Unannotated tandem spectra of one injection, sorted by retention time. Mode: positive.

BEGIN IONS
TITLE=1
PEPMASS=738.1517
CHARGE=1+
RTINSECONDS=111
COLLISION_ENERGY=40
220.1776 100
300.9642 41
183.0955 24
323.3149 24
END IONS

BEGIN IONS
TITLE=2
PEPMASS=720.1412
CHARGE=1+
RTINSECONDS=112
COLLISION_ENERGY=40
300.9716 100
710.0153 37
137.0004 31
300.9222 29
71.0811 25
93.9432 25
END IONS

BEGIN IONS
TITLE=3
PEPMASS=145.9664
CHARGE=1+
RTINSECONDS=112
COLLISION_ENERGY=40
62.3805 100
58.8225 96
112.4692 92
77.8362 90
92.6748 89
141.2961 86
69.1643 78
END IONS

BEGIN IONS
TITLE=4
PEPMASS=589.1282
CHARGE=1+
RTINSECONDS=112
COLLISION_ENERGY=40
423.0811 100
216.9798 62
170.9962 50
261.0292 47
321.0504 41
219.0188 39
98.9760 38
277.0017 36
201.0080 35
110.9758 34
END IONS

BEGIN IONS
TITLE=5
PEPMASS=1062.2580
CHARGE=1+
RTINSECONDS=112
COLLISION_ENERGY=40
300.9553 100
709.4551 27
441.1037 20
121.8695 19
432.8753 18
625.8600 18
114.1078 17
75.0083 17
633.7441 16
END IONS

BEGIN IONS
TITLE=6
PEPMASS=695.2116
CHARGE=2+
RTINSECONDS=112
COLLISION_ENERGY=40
220.6376 100
156.9863 25
300.9785 25
729.4145 25
170.3592 24
1027.5962 22
331.4121 22
619.0564 21
260.4487 19
END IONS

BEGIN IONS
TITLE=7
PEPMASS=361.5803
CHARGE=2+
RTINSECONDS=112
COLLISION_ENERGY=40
281.0716 100
85.0289 80
127.0391 65
191.0389 47
145.0496 41
272.0658 41
200.0443 38
69.0341 30
277.0007 26
97.0288 24
END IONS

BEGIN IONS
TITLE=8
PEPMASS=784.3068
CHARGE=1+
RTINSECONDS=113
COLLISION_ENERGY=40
184.0736 100
300.9458 58
710.5613 29
300.9887 28
86.0970 15
125.0001 15
681.9315 15
214.9227 13
242.1998 12
423.0726 12
END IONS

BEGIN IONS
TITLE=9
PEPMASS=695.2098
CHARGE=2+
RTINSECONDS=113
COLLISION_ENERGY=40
217.5896 100
217.5632 85
300.9516 45
746.5248 34
523.0084 26
143.3164 26
241.5867 26
113.3534 23
END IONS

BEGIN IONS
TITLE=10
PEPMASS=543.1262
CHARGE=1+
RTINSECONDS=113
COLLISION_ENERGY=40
543.1323 100
381.0798 12
216.7838 5
136.0618 3
363.0676 2
423.0803 2
321.0488 2
261.0284 2
98.9762 2
216.7578 2
END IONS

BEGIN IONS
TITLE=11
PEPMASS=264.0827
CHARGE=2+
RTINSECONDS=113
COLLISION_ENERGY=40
118.0864 100
119.0900 82
122.0714 68
146.0924 30
147.0965 26
213.3185 22
144.0476 20
245.0508 16
183.0503 13
85.0289 11
END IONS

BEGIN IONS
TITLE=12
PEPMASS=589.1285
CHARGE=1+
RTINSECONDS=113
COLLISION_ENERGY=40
214.2451 100
423.0800 90
261.0294 41
276.9999 36
201.0068 35
321.0495 29
170.9976 28
219.0182 25
182.9976 22
110.9757 22
END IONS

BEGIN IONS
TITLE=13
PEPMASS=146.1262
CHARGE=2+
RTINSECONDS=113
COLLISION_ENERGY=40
221.5424 100
221.5642 100
218.4571 65
218.5009 63
56.7640 50
61.4872 50
153.5811 45
111.4417 42
END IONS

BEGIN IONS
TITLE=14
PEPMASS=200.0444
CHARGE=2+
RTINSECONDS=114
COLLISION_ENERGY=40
141.0501 100
164.1071 76
214.1466 35
98.9758 33
156.0739 31
85.0290 29
170.9965 29
122.0966 26
182.1179 26
140.0471 24
END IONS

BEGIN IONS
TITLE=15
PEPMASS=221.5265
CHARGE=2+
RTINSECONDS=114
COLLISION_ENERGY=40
58.0658 100
104.1073 46
215.4641 9
148.0752 8
204.0868 8
160.0758 6
161.9610 5
74.0604 4
193.1594 4
111.0803 4
END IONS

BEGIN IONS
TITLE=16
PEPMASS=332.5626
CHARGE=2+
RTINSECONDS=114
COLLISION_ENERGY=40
152.0706 100
170.0811 53
136.0618 50
123.0554 49
108.0810 43
314.1230 18
134.0599 15
97.0287 12
215.4605 11
153.0747 8
END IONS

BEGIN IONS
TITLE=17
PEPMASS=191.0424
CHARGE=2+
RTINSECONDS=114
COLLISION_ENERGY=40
148.0757 100
130.9791 70
177.9565 51
98.9758 38
176.9845 29
114.9844 28
145.9666 28
148.9896 28
163.9771 27
146.0232 25
END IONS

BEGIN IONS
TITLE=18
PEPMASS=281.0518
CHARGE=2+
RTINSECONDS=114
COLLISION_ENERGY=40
85.0289 100
279.0013 100
127.0392 72
238.9857 54
236.9912 51
97.0290 51
263.1321 41
145.0500 37
69.0342 36
300.9730 33
END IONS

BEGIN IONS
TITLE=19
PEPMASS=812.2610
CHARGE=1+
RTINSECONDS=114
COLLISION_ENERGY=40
300.9514 100
300.9847 48
715.5286 45
58.0683 42
END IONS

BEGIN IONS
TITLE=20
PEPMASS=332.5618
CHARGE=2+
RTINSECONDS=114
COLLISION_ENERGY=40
152.0707 100
170.0813 62
136.0620 43
123.0555 41
108.0812 40
134.0602 17
314.1230 16
97.0289 9
153.0745 8
124.0395 7
END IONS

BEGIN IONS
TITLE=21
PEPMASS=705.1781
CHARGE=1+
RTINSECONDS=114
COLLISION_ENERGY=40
705.1833 100
221.2812 64
84.8986 16
216.2416 15
486.9150 15
646.8076 15
179.0242 13
END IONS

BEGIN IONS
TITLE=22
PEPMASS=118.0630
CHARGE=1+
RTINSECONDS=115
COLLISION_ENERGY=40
59.0737 100
58.0657 63
62.4047 58
71.4257 27
74.1452 26
END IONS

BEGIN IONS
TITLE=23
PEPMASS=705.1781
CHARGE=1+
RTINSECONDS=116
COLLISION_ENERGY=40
216.8192 100
705.1805 52
300.9754 17
554.8501 13
114.8369 13
283.2856 13
203.9730 12
69.0229 11
211.9318 10
110.9151 10
END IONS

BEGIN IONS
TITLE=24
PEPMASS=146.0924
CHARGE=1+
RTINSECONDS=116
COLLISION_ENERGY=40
73.4542 100
62.2909 89
67.9548 86
65.4660 84
62.3737 78
END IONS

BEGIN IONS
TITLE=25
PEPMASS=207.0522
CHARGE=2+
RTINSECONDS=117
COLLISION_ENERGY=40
164.0706 100
98.9759 68
170.9967 65
147.0440 62
216.1534 59
146.0599 59
85.0290 57
146.0231 52
189.1047 46
110.9757 46
END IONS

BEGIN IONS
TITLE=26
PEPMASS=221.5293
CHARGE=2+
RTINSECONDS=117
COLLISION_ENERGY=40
58.0659 100
104.1074 40
161.9610 7
215.3090 7
148.0759 6
160.0759 5
74.0607 5
90.9481 4
215.2826 4
END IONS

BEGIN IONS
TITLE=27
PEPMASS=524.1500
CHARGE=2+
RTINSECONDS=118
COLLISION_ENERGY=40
443.1235 100
353.0913 75
272.0652 66
191.0390 48
182.0336 47
362.0968 45
524.1475 34
443.6257 27
218.1325 24
127.0393 22
END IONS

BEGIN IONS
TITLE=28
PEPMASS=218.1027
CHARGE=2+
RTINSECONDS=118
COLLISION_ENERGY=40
218.1027 100
158.9744 75
172.0969 69
183.9126 33
154.0863 33
177.9566 29
176.9845 20
72.0813 19
126.0915 19
201.9229 17
END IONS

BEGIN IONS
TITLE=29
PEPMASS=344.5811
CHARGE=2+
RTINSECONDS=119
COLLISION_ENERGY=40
326.0813 100
127.0391 72
85.0290 71
217.8038 67
269.0586 63
182.0817 61
197.0389 58
241.0642 54
136.0756 47
263.5550 43
END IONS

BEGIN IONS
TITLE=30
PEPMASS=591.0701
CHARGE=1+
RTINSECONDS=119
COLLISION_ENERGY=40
279.0020 100
429.0159 62
236.9897 52
176.9699 48
339.0215 35
300.9743 30
218.9802 23
188.9701 22
309.0125 21
411.0065 20
END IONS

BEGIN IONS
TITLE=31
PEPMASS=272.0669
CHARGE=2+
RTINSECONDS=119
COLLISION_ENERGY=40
272.0652 100
191.0391 99
182.0338 61
200.0443 34
98.9758 24
263.0601 22
158.9967 22
73.0291 21
219.0175 20
170.9967 20
END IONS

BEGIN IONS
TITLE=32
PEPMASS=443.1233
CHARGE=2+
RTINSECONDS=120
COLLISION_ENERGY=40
272.0654 100
362.0970 36
191.0391 35
182.0338 23
272.5670 21
277.0010 17
200.0445 13
281.0718 11
85.0288 11
443.1259 10
END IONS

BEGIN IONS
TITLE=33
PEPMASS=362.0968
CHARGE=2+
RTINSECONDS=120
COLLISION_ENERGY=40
281.0710 100
191.0389 42
85.0289 40
272.0660 38
200.0443 35
127.0392 30
281.5734 24
182.0336 23
158.9967 22
362.0966 21
END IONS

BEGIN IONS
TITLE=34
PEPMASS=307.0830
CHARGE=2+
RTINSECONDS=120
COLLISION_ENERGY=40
76.0220 100
179.0482 100
162.0218 60
84.0448 43
233.0591 28
116.0166 26
130.0499 21
144.0113 18
142.0321 14
58.9957 9
END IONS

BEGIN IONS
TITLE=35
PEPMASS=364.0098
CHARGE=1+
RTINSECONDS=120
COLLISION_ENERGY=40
203.0526 100
185.0421 36
214.1001 12
152.0567 9
260.9834 6
288.9794 4
END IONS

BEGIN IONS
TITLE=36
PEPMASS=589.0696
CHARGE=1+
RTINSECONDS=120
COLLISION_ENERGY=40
276.9992 100
423.0803 98
300.9696 68
261.0279 44
198.9695 35
170.9967 34
186.9695 33
321.0483 32
201.0076 28
132.9581 28
END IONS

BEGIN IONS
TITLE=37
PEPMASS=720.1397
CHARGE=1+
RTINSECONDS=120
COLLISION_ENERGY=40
300.9530 100
342.9195 40
613.9831 39
368.6998 38
717.8981 34
278.8194 33
END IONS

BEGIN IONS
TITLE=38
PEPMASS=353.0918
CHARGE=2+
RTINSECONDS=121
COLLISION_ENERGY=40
272.0649 100
353.0921 91
182.0332 45
191.0387 38
215.1507 29
263.0604 24
272.5664 23
85.0288 17
219.0170 17
261.0264 16
END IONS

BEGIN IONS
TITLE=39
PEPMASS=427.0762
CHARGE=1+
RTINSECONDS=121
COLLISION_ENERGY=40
261.0283 100
98.9758 75
201.0073 58
427.0756 52
321.0501 44
182.9966 39
170.9964 38
110.9755 36
219.0172 34
279.0385 34
END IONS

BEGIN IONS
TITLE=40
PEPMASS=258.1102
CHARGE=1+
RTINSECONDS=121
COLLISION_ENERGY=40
104.1073 100
258.1105 45
125.0000 24
86.0970 15
129.1022 13
84.0450 12
184.0734 12
84.0812 8
217.8035 7
140.0682 5
END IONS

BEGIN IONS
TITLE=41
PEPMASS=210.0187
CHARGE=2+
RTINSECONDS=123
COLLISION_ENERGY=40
129.0184 100
149.9611 62
147.0289 51
157.0134 43
175.0239 42
139.0024 36
166.0477 32
167.9715 26
105.9352 25
55.9351 21
END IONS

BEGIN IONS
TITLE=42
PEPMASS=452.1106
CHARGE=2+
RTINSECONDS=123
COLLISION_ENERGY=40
85.0290 100
127.0389 83
214.1018 66
279.0006 63
214.0610 61
281.0507 47
145.0497 42
97.0287 40
69.0341 32
221.5629 31
END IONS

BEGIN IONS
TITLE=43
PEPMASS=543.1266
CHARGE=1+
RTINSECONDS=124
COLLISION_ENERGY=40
543.1320 100
381.0789 12
216.7927 6
382.0181 4
216.7661 4
300.9673 3
185.9615 2
363.0672 2
98.9761 2
55.9351 2
END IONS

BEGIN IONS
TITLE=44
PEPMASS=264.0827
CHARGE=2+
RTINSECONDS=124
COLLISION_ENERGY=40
122.0714 100
144.0476 31
245.0510 26
191.9719 24
85.0290 16
118.0867 16
174.0453 15
97.0287 14
183.0505 14
155.0187 12
END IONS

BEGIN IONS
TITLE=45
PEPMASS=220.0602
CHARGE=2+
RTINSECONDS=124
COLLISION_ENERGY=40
214.1799 100
72.9378 62
90.9482 55
177.9566 49
58.0659 46
55.9353 44
165.9920 41
85.0291 39
201.9559 37
149.9616 36
END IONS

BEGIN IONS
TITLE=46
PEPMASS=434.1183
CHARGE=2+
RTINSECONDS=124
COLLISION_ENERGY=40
353.0913 100
191.0388 56
434.1145 50
182.0338 41
263.0604 33
272.0657 33
216.7408 30
353.5932 23
97.0288 15
127.0392 12
END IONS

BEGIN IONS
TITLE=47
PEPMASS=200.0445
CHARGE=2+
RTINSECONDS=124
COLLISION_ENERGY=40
164.1070 100
141.0501 62
122.0966 34
182.1175 33
136.1122 30
156.0740 19
140.0464 18
170.9964 14
98.9757 13
85.0290 12
END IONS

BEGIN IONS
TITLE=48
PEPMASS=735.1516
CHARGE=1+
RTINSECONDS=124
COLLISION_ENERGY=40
217.2486 100
217.2225 50
300.9708 47
291.0419 20
142.1783 19
373.6581 19
244.8369 19
64.9182 18
111.9963 18
261.0273 18
END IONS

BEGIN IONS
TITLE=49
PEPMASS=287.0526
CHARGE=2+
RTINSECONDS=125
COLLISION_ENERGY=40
206.0262 100
85.0291 63
287.0532 53
127.0393 35
197.0204 34
98.9758 34
128.0233 29
69.0341 29
291.0029 28
219.1810 25
END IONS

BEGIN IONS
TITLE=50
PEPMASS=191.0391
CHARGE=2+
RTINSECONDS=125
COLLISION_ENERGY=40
148.0758 100
130.9792 76
177.9567 62
114.9844 41
145.9667 40
176.9848 36
214.6596 32
148.9898 29
163.9772 28
158.9743 27
END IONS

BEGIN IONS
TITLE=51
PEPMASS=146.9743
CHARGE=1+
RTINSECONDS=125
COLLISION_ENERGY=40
129.0185 100
68.9977 66
87.0080 32
119.0489 17
90.9481 17
91.0082 15
61.0131 15
END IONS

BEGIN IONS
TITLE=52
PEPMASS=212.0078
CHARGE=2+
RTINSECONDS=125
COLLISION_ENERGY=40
179.9996 100
156.9968 89
214.1836 86
101.9972 84
134.0049 71
111.0025 59
214.1573 55
110.0604 51
144.0072 47
111.0919 46
END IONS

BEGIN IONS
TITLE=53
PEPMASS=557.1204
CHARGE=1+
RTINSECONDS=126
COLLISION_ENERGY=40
395.0655 100
300.9868 99
245.0505 98
300.9418 92
396.0335 75
275.9924 63
169.0349 58
143.0183 56
155.0185 52
187.0452 51
END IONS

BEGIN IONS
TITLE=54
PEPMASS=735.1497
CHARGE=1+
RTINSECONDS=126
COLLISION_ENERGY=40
300.9554 100
423.0804 77
170.9978 70
579.8857 66
283.0001 57
END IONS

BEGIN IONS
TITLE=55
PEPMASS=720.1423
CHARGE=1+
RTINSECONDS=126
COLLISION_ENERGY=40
216.8063 100
300.9610 26
605.0637 14
96.0664 11
END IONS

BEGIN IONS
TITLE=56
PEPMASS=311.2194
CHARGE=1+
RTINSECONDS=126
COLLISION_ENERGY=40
311.2187 100
216.8403 36
300.9605 12
216.8149 11
78.0179 9
84.0449 7
208.8836 6
133.0319 5
178.9652 5
END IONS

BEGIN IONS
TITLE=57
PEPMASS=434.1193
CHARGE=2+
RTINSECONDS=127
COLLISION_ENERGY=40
353.0916 100
182.0339 47
191.0387 44
434.1140 42
300.9624 34
272.0638 28
263.0611 28
353.5937 19
85.0289 15
127.0392 11
END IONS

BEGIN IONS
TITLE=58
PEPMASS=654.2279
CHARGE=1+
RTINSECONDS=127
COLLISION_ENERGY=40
216.8874 100
300.9738 29
150.0595 13
200.9644 12
END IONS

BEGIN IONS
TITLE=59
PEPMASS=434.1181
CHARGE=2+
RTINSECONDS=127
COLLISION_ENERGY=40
353.0924 100
215.7961 83
434.1163 54
182.0338 52
191.0389 40
263.0600 37
272.0641 34
353.5916 24
415.9671 20
127.0388 20
END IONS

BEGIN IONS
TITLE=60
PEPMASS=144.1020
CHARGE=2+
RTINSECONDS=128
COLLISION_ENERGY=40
84.9603 100
220.1901 75
220.1651 44
130.9816 29
72.2539 28
53.1317 27
65.5461 27
98.0615 27
65.2406 27
132.6584 25
END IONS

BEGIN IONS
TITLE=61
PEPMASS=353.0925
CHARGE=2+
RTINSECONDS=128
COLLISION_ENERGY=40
353.0911 100
272.0651 78
213.9809 44
191.0388 41
182.0335 36
214.0072 26
263.0601 20
300.9639 19
85.0287 16
97.0285 13
END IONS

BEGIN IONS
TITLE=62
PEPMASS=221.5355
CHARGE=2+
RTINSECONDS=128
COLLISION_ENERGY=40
58.0659 100
104.1074 30
148.0756 7
160.0754 6
111.0808 4
300.9467 4
END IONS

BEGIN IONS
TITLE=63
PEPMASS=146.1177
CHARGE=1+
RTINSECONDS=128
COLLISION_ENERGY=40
129.0185 100
68.9977 62
87.0082 50
90.9481 26
60.9878 17
END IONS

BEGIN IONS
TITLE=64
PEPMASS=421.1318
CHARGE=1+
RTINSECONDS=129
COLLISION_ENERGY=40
421.1315 100
215.8609 17
215.8342 15
300.9627 8
142.0322 7
180.8877 4
161.9616 3
146.9381 3
55.9353 3
END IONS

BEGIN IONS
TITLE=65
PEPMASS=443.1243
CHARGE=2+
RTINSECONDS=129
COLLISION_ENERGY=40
272.0655 100
191.0389 43
214.1633 38
362.0975 35
162.9702 31
277.0006 28
336.9861 25
182.0336 21
206.9605 21
200.0447 21
END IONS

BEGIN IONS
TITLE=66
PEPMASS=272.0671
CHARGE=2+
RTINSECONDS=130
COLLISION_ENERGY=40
191.0390 100
272.0648 84
182.0336 59
200.0443 38
98.9757 26
263.0601 24
170.9967 19
73.0291 19
158.9966 18
85.0289 18
END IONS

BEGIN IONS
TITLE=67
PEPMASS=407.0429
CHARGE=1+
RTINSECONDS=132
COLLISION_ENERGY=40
145.0345 100
215.0166 89
127.0244 47
195.0503 41
301.0390 36
239.0407 30
117.0396 30
185.0662 29
257.0507 28
213.0613 27
END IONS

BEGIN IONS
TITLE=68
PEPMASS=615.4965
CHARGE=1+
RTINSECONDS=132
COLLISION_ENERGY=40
615.4938 100
300.9732 32
96.9635 17
300.9148 13
76.0182 12
73.9091 12
END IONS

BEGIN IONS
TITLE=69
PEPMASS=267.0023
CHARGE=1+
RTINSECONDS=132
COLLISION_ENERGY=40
136.0617 100
143.0018 4
END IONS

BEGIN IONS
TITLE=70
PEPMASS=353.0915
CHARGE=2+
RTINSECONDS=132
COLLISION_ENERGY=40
353.0880 100
272.0654 50
217.3373 44
173.0206 33
191.0390 25
182.0340 23
272.5667 22
217.3112 15
263.0600 13
191.0558 12
END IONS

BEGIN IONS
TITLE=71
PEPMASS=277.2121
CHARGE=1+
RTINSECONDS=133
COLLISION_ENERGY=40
143.0016 100
124.9912 70
160.1333 56
161.0122 55
205.9874 49
56.9656 48
223.0128 47
205.0021 46
84.9603 44
248.9917 42
END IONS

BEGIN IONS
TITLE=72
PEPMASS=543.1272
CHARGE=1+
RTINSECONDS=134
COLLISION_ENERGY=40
543.1323 100
381.0799 9
300.9734 8
382.0165 7
326.2693 6
313.6649 5
221.1308 5
END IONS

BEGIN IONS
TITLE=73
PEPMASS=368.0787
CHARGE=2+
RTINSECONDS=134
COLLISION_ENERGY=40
272.0651 100
217.7398 41
191.0390 41
272.5673 23
182.0343 16
300.9637 14
201.0070 10
237.0472 9
73.0290 9
146.0235 9
END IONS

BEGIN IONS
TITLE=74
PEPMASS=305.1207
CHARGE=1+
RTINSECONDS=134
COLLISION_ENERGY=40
305.1178 100
287.9576 34
241.9513 20
127.0389 14
220.9562 13
233.9813 12
131.9496 12
160.1322 12
215.9704 11
130.9785 11
END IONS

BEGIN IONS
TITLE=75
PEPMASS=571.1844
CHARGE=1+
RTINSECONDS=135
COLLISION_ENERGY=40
571.1844 100
307.0995 17
300.9618 7
533.7219 6
191.8815 5
132.0993 5
51.8986 5
END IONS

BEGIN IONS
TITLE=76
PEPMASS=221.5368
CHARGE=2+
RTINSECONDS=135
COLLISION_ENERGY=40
58.0658 100
175.0868 24
104.1073 21
158.0599 15
130.0653 7
148.0759 7
215.8797 6
160.0751 6
74.0608 5
111.0805 5
END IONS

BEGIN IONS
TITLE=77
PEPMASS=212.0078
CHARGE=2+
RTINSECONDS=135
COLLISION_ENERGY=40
156.9971 100
179.9998 97
111.0023 96
101.9972 77
134.0048 68
111.0920 61
144.0073 48
158.9961 48
166.0859 43
147.9921 39
END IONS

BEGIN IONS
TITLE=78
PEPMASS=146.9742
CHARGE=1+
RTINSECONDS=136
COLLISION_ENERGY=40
129.0182 100
68.9977 91
119.0491 54
87.0078 27
92.9920 19
END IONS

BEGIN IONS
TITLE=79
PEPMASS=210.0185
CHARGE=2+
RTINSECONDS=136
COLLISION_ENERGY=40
129.0182 100
147.0286 58
175.0237 43
157.0131 41
149.9608 38
139.0025 35
166.0477 26
105.9352 15
216.0082 12
167.9714 12
END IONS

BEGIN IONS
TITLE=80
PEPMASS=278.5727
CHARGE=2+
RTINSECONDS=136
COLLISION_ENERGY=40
205.9873 100
149.0234 77
165.9924 54
84.0449 43
90.9481 41
130.0500 33
147.9816 33
72.9376 32
215.3163 32
55.9351 28
END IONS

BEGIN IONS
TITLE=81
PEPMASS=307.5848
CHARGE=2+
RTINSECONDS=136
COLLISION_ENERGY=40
179.0485 100
76.0221 89
84.0449 78
162.0219 59
130.0499 55
233.0592 30
116.0166 25
144.0112 16
142.0320 14
177.0325 9
END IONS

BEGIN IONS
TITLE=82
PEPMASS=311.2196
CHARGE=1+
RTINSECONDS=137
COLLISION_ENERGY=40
311.2190 100
300.9633 14
294.1012 8
276.0891 7
183.9127 6
72.9377 5
88.0398 5
185.0153 4
79.9823 4
259.1808 4
END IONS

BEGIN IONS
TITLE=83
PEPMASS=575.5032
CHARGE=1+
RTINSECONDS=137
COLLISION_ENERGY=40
575.5074 100
95.0858 38
81.0704 28
57.0706 26
300.9815 23
67.0546 22
300.9416 19
105.0697 15
55.0549 14
268.2632 14
END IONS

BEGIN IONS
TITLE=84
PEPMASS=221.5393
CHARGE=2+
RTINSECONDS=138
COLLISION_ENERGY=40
58.0659 100
175.0870 32
104.1074 25
158.0603 19
130.0655 9
132.0445 7
148.0756 7
174.9915 6
160.0759 6
90.9482 6
END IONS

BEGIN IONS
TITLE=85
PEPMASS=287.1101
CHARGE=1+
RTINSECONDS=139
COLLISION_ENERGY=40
287.1076 100
81.0341 19
72.9377 16
174.9925 14
55.9351 13
72.0812 13
85.0289 12
216.2620 12
51.9409 12
218.8676 9
END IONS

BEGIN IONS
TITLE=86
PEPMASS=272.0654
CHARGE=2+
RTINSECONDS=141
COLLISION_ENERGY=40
191.0388 100
272.0650 93
182.0336 50
176.0230 42
218.8074 41
200.0435 35
263.0600 25
98.9754 25
219.0186 22
158.9966 21
END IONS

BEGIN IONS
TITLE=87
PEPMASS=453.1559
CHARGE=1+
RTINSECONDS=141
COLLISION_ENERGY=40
453.1589 100
214.0769 19
214.1126 7
300.9790 6
214.1516 5
214.0363 4
318.1941 4
71.0720 3
END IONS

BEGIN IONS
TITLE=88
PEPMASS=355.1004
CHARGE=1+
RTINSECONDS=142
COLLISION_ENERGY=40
177.0331 100
300.9712 55
131.0452 51
130.0497 50
91.0574 33
84.0448 33
288.3559 32
127.9347 31
262.9619 31
69.8942 28
END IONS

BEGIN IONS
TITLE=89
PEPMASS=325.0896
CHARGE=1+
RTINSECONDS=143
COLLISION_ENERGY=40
325.0906 100
300.9820 17
300.9412 10
85.0287 6
195.0823 6
97.0290 6
308.1141 5
199.0056 5
112.8869 4
END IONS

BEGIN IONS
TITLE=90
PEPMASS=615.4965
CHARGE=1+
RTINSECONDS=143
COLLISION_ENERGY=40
615.4940 100
216.9433 55
216.9696 32
300.9623 24
279.2909 11
526.7907 10
END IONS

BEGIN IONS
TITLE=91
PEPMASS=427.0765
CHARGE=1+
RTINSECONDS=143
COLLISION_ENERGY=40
261.0289 100
136.0619 88
201.0075 72
98.9758 68
300.9716 64
427.0740 40
321.0499 37
170.9975 34
219.0181 31
279.0402 29
END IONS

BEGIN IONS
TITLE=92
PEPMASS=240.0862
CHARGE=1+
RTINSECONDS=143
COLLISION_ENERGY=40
58.0658 100
240.0854 73
84.0813 60
196.0970 58
128.1067 29
194.0816 20
181.9172 20
55.9349 17
70.0657 17
150.0549 16
END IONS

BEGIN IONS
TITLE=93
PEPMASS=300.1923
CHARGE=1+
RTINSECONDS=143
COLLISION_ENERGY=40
300.1920 100
70.0659 23
199.0714 16
241.1194 12
167.1184 11
124.0758 10
258.0525 10
183.9132 10
142.0872 10
273.0290 8
END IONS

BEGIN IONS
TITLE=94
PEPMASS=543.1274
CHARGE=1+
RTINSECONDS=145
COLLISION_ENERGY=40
543.1315 100
217.3439 59
217.3708 30
300.9623 21
178.4021 11
157.4485 10
103.0711 10
139.5964 9
72.2679 9
END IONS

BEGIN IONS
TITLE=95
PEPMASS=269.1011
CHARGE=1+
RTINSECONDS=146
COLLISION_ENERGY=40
136.0618 100
137.0663 82
END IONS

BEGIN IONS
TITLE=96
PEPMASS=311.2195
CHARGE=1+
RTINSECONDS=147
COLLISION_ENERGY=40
311.2191 100
215.9502 27
215.9768 11
300.9617 9
183.9123 7
69.0703 5
55.9353 4
297.9463 4
130.1274 3
END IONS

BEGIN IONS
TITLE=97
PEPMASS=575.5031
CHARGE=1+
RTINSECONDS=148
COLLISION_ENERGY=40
575.5009 100
67.0548 34
95.0861 32
109.1014 18
51.0745 17
300.9447 16
57.0706 15
79.0551 15
362.7977 15
301.0085 14
END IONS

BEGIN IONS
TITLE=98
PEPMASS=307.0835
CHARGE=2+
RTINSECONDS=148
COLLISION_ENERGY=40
84.0449 100
130.0500 87
231.0434 24
355.0743 24
177.0331 22
179.0485 20
76.0399 19
76.0222 15
162.0221 14
275.5675 13
END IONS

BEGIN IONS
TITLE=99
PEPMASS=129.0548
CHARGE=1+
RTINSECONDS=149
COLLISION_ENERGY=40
62.3522 100
59.5082 75
121.9373 71
122.4441 70
70.2253 68
92.4894 65
END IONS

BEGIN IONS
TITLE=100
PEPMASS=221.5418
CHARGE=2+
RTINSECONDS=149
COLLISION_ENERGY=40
58.0659 100
175.0869 35
104.1074 24
158.0603 22
130.0652 13
132.0444 9
160.0756 9
148.0758 8
217.5026 7
90.9481 7
END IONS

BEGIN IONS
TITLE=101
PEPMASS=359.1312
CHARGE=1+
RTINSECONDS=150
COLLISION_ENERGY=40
359.1313 100
217.2200 54
300.9512 15
179.0246 7
211.8926 7
58.0264 6
END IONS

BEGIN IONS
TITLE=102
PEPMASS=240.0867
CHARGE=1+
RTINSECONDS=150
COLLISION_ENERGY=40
58.0659 100
240.0858 85
84.0813 59
196.0973 57
128.1069 34
194.0818 30
150.0555 26
181.0498 23
55.9352 19
181.9170 19
END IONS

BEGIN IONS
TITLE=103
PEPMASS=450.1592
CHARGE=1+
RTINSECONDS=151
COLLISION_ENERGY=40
450.1588 100
300.9550 16
381.8634 7
136.0981 6
174.8564 6
306.9725 5
198.0387 5
87.9149 5
END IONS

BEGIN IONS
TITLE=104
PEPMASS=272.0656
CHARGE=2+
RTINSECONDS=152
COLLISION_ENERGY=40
191.0388 100
176.0234 86
272.0641 80
158.0128 53
243.9904 45
218.0338 44
182.0343 41
218.0058 39
194.0345 31
203.8839 30
END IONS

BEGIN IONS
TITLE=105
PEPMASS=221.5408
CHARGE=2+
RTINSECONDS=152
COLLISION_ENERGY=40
58.0659 100
175.0868 34
158.0601 20
104.1073 19
130.0653 13
148.0756 8
157.0761 8
132.0447 7
90.9483 7
72.9378 7
END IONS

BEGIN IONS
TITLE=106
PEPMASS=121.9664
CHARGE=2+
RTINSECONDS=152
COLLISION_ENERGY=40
218.0591 100
218.0851 47
72.9379 33
55.9351 26
155.9917 21
213.4936 21
178.3261 20
105.9349 20
83.8409 20
71.2004 18
END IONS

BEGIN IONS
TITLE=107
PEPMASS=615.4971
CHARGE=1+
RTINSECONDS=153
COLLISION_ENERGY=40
615.4955 100
300.9804 24
300.9449 14
494.3922 13
86.8985 13
193.7952 12
514.1705 11
67.0129 10
204.1853 10
END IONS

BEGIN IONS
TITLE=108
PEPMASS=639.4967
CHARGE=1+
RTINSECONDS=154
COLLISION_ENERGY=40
639.4926 100
300.9672 61
169.1336 19
456.3477 17
391.7554 16
182.9703 14
END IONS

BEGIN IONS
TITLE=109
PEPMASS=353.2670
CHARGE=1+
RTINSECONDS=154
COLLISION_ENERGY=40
220.1847 100
353.2661 66
272.0657 53
52.0529 20
131.0741 20
256.7241 19
113.9561 18
113.9462 18
97.0285 17
138.0590 17
END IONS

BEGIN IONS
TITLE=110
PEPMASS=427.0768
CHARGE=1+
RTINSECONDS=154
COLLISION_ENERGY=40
261.0291 100
136.0616 80
427.0725 70
98.9755 69
201.0078 63
170.9971 48
182.9973 44
243.0178 43
300.9512 39
321.0454 38
END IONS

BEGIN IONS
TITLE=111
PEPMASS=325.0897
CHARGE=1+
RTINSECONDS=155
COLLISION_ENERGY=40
325.0903 100
85.0289 10
251.0706 9
300.9518 9
72.9380 8
104.1077 7
199.0981 7
188.9837 7
104.9252 7
218.0727 6
END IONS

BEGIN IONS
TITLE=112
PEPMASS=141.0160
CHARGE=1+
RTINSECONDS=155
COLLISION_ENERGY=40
116.9660 100
130.9816 91
80.9456 78
139.0899 40
END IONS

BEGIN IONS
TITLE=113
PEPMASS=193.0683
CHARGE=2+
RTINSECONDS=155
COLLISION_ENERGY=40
132.9792 100
136.0616 62
174.9913 57
118.9428 28
150.9899 28
84.9600 26
164.9848 23
136.9529 23
178.9564 22
170.0652 20
END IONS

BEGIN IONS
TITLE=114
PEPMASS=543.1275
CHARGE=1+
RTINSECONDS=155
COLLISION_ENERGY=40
543.1328 100
300.9568 28
488.1081 14
55.0016 13
END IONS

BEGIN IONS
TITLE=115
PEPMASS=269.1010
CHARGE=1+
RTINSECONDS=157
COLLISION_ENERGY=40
136.0618 100
137.0665 76
END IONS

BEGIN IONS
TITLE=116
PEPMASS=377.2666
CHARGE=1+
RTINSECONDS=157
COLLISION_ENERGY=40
216.1698 100
377.2646 64
300.9507 26
299.0883 14
112.8434 13
370.9628 13
END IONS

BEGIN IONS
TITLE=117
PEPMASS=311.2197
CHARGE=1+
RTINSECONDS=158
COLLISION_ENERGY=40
311.2190 100
300.9719 11
183.9126 8
220.8679 8
222.9733 5
297.9410 5
93.9667 5
154.0655 5
END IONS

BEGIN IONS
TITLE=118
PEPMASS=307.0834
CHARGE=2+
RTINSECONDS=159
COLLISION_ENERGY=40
84.0450 100
130.0500 85
355.0753 24
231.0439 24
76.0222 22
179.0487 20
177.0329 20
76.0399 20
162.0226 16
235.0215 12
END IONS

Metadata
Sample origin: Triticum aestivum
Instrument: Thermo Q Exactive HF-X Orbitrap
Method: positive polarity, C18
Strain: Zhoumai 22
Material: grain
Extract: 80% methanol
Sample: chromatography: Reversed phase; Thermo Hypersil GOLD C18 (100 x 2.1mm, 1.9um); sample source: wheat grains
Project: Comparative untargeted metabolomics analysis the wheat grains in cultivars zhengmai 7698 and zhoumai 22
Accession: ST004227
